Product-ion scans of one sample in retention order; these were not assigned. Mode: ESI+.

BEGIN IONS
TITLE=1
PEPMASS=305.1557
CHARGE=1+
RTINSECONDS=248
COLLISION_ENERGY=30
56.0471 64
58.9955 56
72.0778 56
77.0315 66
81.0341 56
84.0814 63
86.1057 92
87.0066 51
93.9711 93
105.0682 56
110.0764 69
114.9820 60
121.0265 69
121.0561 51
126.1237 125
128.1299 63
130.0095 53
130.0544 64
163.0293 66
187.9972 51
192.9575 66
305.1545 999
END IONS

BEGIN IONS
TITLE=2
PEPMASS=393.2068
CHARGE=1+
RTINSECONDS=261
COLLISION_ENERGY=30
71.0743 151
72.0831 313
86.0930 132
88.0682 231
94.0076 178
110.0695 185
112.0308 150
116.0636 261
120.0798 217
139.0470 141
143.0587 259
153.0654 195
158.0851 194
185.9776 131
187.9662 231
202.9788 134
203.9781 153
232.0902 139
238.0173 140
246.9723 171
321.1168 176
393.2060 999
END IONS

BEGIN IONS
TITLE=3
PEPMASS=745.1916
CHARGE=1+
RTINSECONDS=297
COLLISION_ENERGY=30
72.0788 389
86.1037 556
120.0772 285
120.0944 286
129.1044 931
129.1339 373
183.1028 380
201.0694 552
349.1867 287
373.0918 473
373.1316 301
374.1207 486
395.0906 999
407.2123 430
417.1226 417
423.1533 359
430.1142 290
476.0332 309
575.0699 287
628.0419 280
706.8947 279
745.1861 281
END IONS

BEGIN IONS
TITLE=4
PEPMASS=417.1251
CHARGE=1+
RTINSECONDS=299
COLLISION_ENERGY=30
275.1254 47
337.1628 999
338.1662 268
339.1689 41
417.1282 48
END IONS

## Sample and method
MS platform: Agilent 6530 QTOF
Study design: Male mice were fed a low-fat diet, a high-fat diet, or a high-fat diet followed by reversal to low-fat diet. Serum metabolomes and lipidomes were profiled to test whether obesity and weight loss cause reversible metabolic changes.
Sample: method: metabolomics, positive mode, reversed phase C18, Agilent 6530 QTOF; run type: pooled QC; material: Blood (serum); chromatography: Reversed phase; Agilent ZORBAX Eclipse Plus C18 (50 x 2.1mm,1.8um)
Dataset: A multi-omic census reveals obesity-associated microRNA miR-let-7 as novel instigator of adipose mitochondrial dysfunction and of intergenerational metabolic decline.
